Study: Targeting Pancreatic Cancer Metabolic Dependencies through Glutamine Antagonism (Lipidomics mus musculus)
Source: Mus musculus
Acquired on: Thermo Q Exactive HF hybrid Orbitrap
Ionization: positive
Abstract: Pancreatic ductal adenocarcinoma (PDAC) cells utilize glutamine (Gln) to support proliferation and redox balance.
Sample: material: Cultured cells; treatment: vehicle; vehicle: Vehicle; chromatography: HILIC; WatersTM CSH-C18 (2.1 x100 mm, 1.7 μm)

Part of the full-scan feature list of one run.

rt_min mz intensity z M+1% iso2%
11.41 629.5505 1.8e4 - - -
11.41 867.4872 1.8e4 - - -
11.41 391.7775 1.7e4 2 63 -
11.41 1162.8210 1.6e4 - - -
11.41 1452.1002 1.5e4 - - -
11.43 807.5586 1.5e5 1 37 10
11.43 783.5150 1.1e5 1 44 38
11.43 845.5055 1.0e5 1 42 -
11.43 554.9054 6.1e4 - - -
11.43 371.2642 4.0e4 - - -
11.43 868.4927 3.9e4 1 58 31
11.43 765.0363 3.4e4 2 74 -
11.43 825.4823 2.2e4 - - -
11.43 883.5461 2.2e4 1 75 -
11.43 714.5626 2.0e4 2 90 -
11.43 777.4981 1.9e4 - - -
11.43 882.5982 1.7e4 - - -
11.43 682.5801 1.7e4 - - -
11.43 886.5201 1.6e4 - - -
11.43 798.0269 1.6e4 - - -
11.43 434.3111 1.4e4 - - -
11.45 785.5317 3.6e4 2 140 -
11.45 839.0122 2.3e4 1 84 -
11.45 826.5067 1.9e4 - - -
11.47 738.5406 6.1e4 1 48 -
11.47 895.5119 3.7e4 - - -
11.49 863.5644 3.9e4 - - -
11.49 774.6122 1.7e4 - - -
11.49 722.5116 1.3e4 - - -
11.51 885.5465 1.0e5 1 53 14
11.51 778.5746 4.5e4 1 48 -
11.51 907.5284 4.3e4 1 58 -
11.51 604.5384 3.9e4 - - -
11.51 712.5251 2.9e4 1 46 -
11.51 806.4917 2.2e4 - - -
11.51 445.2386 2.1e4 - - -
11.51 702.5075 1.8e4 - - -
11.51 374.3263 1.7e4 - - -
11.51 792.5516 1.5e4 1 63 -
11.51 572.3618 1.5e4 - - -
11.53 797.5295 6.2e4 1 43 -
11.53 714.5434 6.2e4 1 38 -
11.53 376.2091 5.5e4 1 20 -
11.53 353.2660 5.2e4 - - -
11.53 727.0385 2.7e4 - - -
11.53 884.6064 2.6e4 - - -
11.56 597.9367 1.6e5 - - -
11.56 555.8896 1.3e5 - - -
11.56 744.4941 9.9e4 1 40 8
11.56 369.3514 9.5e4 1 31 -
11.56 381.2973 7.3e4 1 23 -
11.56 770.5697 6.6e4 1 46 17
11.56 538.8815 6.6e4 - - -
11.56 537.9151 5.6e4 - - -
11.56 826.4871 4.8e4 1 31 -
11.56 423.3806 4.6e4 1 26 -
11.56 369.2381 4.3e4 1 26 -
11.56 718.5380 4.2e4 1 38 -
11.56 729.0216 4.1e4 - - -
11.56 790.5746 3.6e4 1 61 -
11.56 890.6381 3.2e4 1 58 -
11.56 614.4091 3.1e4 1 38 -
11.56 446.7203 3.0e4 - - -
11.56 795.6990 2.8e4 1 58 -
11.56 819.5122 2.6e4 1 47 -
11.56 766.5748 2.6e4 - - -
11.56 355.2637 2.4e4 - - -
11.56 829.4708 2.0e4 - - -
11.56 409.3438 1.8e4 - - -
11.56 450.3705 1.6e4 - - -
11.56 762.6006 1.6e4 - - -
11.56 736.5250 1.6e4 - - -
11.56 537.9516 1.5e4 - - -
11.56 618.5131 1.4e4 - - -
11.58 854.5670 9.4e4 1 46 18
11.58 786.4787 9.2e4 1 56 27
11.58 810.5234 6.6e4 1 47 -
11.58 848.4690 6.5e4 1 48 -
11.58 412.2805 4.0e4 1 27 -
11.58 804.5517 3.5e4 1 61 -
11.58 871.4566 3.0e4 1 37 -
11.58 898.4752 2.1e4 - - -
11.58 804.5055 2.0e4 - - -
11.58 356.2428 1.5e4 - - -
11.58 830.5672 1.4e4 - - -
11.60 799.5101 1.9e4 - - -
11.60 758.4837 1.6e4 - - -
11.60 528.4735 1.3e4 - - -
11.63 897.5467 4.9e4 1 43 16
11.65 808.5852 6.9e4 1 50 12
11.65 892.5913 5.1e4 1 57 16
11.65 615.5349 2.7e4 1 42 -
11.65 919.5287 2.0e4 1 71 -
11.65 875.5647 1.8e4 - - -
11.67 775.5479 1.5e4 1 45 -
11.67 869.5513 1.3e4 - - -
11.69 792.5743 7.0e4 1 38 -
11.69 906.6066 3.3e4 1 48 -
11.69 847.5695 2.9e4 1 33 -
11.69 752.5224 1.7e4 1 54 -
11.71 698.5124 5.6e4 1 51 -
11.71 911.5621 1.9e4 1 53 -
11.71 629.5508 1.7e4 - - -
11.71 720.4941 1.5e4 - - -
11.73 648.4965 1.6e4 - - -
11.73 858.5989 1.5e4 1 40 -
11.73 533.4163 1.4e4 - - -
11.76 760.6287 1.3e5 1 46 14
11.76 595.9427 2.3e4 - - -
11.78 804.5902 2.9e4 1 49 -
11.78 737.6399 2.2e4 - - -
11.78 845.6067 2.0e4 1 48 -
11.80 702.5440 3.2e4 1 41 -
11.80 832.5081 1.7e4 1 43 -
11.82 788.5430 8.6e4 1 47 14
11.84 712.5254 5.8e4 1 61 -
11.84 899.6001 1.5e4 1 54 -
11.89 895.5669 3.0e4 - - -
11.89 700.5253 3.0e4 1 53 -
11.89 674.5120 2.7e4 1 52 -
11.89 752.5588 1.8e4 - - -
11.91 729.5915 7.3e4 1 40 -
11.91 788.5579 5.8e4 1 32 -
11.91 613.5554 2.6e4 - - -
11.91 405.3472 1.4e4 - - -
11.93 873.5842 5.9e4 1 44 -
11.93 351.2502 5.8e4 - - -
11.93 520.3112 5.0e4 - - -
11.93 815.4948 2.5e4 - - -
11.93 890.6112 2.4e4 1 77 -
11.93 359.2397 2.1e4 - - -
11.93 795.5328 2.1e4 2 61 -
11.93 868.4918 1.8e4 - - -
11.93 822.9954 1.8e4 - - -
11.93 534.3270 1.7e4 - - -
11.93 686.2021 1.6e4 - - -
11.93 354.2483 1.4e4 - - -
11.95 874.4838 1.3e5 1 51 14
11.95 743.5436 8.5e4 2 90 -
11.95 852.5019 8.4e4 1 51 -
11.95 830.5213 6.6e4 1 39 -
11.95 897.4711 5.5e4 1 54 34
11.95 770.5683 5.0e4 1 44 -
11.95 1162.7974 4.8e4 - - -
11.95 360.3102 4.2e4 - - -
11.95 825.5013 3.8e4 2 109 -
11.95 505.4488 3.5e4 - - -
11.95 815.0108 3.2e4 - - -
11.95 698.2551 3.0e4 1 64 -
11.95 751.5279 2.5e4 2 81 -
11.95 385.7536 2.4e4 - - -
11.95 981.4437 2.4e4 1 96 -
11.95 1191.7750 2.3e4 2 131 -
11.95 918.5422 2.3e4 1 79 -
11.95 896.4662 2.2e4 2 61 -
11.95 464.2122 1.8e4 - - -
11.95 955.4295 1.7e4 - - -
11.95 447.3959 1.6e4 - - -
11.95 891.4536 1.6e4 - - -
11.97 755.0367 2.2e5 1 12 -
11.97 812.4936 1.9e5 1 42 24
11.97 836.5380 1.6e5 1 41 16
11.97 1486.0812 1.1e5 1 80 39
11.97 1120.3080 6.9e4 2 149 -
11.97 724.5290 4.7e4 1 37 -
11.97 855.4861 4.4e4 1 39 -
11.97 1464.0984 3.4e4 1 102 -
11.97 732.2017 3.2e4 1 54 -
11.97 959.4628 3.0e4 - - -
11.97 1109.8195 2.7e4 - - -
11.97 732.9130 2.7e4 1 52 -
11.97 783.5148 2.5e4 2 61 -
11.97 854.9821 2.4e4 - - -
11.97 912.5238 2.3e4 1 45 -
11.97 894.4972 2.1e4 - - -
11.97 390.1835 2.0e4 - - -
11.97 794.5278 2.0e4 - - -
11.97 818.6056 1.9e4 - - -
11.97 994.4345 1.5e4 - - -
11.97 814.5113 1.5e4 - - -
11.97 854.4590 1.5e4 - - -
11.97 365.2658 1.4e4 - - -
11.97 352.3206 1.4e4 - - -
12.00 731.5539 3.3e4 - - -
12.00 1163.2988 3.3e4 - - -
12.00 867.9897 2.9e4 - - -
12.02 640.6031 4.5e4 1 39 -
12.02 924.4907 4.4e4 1 37 -
12.02 595.9313 2.6e4 - - -
12.02 868.9940 2.6e4 - - -
12.02 921.5161 2.1e4 - - -
12.04 597.9360 1.4e5 - - -
12.04 555.8892 1.2e5 - - -
12.04 535.8832 1.2e5 - - -
12.04 533.8842 9.9e4 - - -
12.04 578.9052 9.3e4 - - -
12.04 738.5402 5.2e4 1 42 -
12.04 619.9182 4.7e4 - - -
12.04 593.9423 3.2e4 - - -
12.04 833.4949 2.5e4 - - -
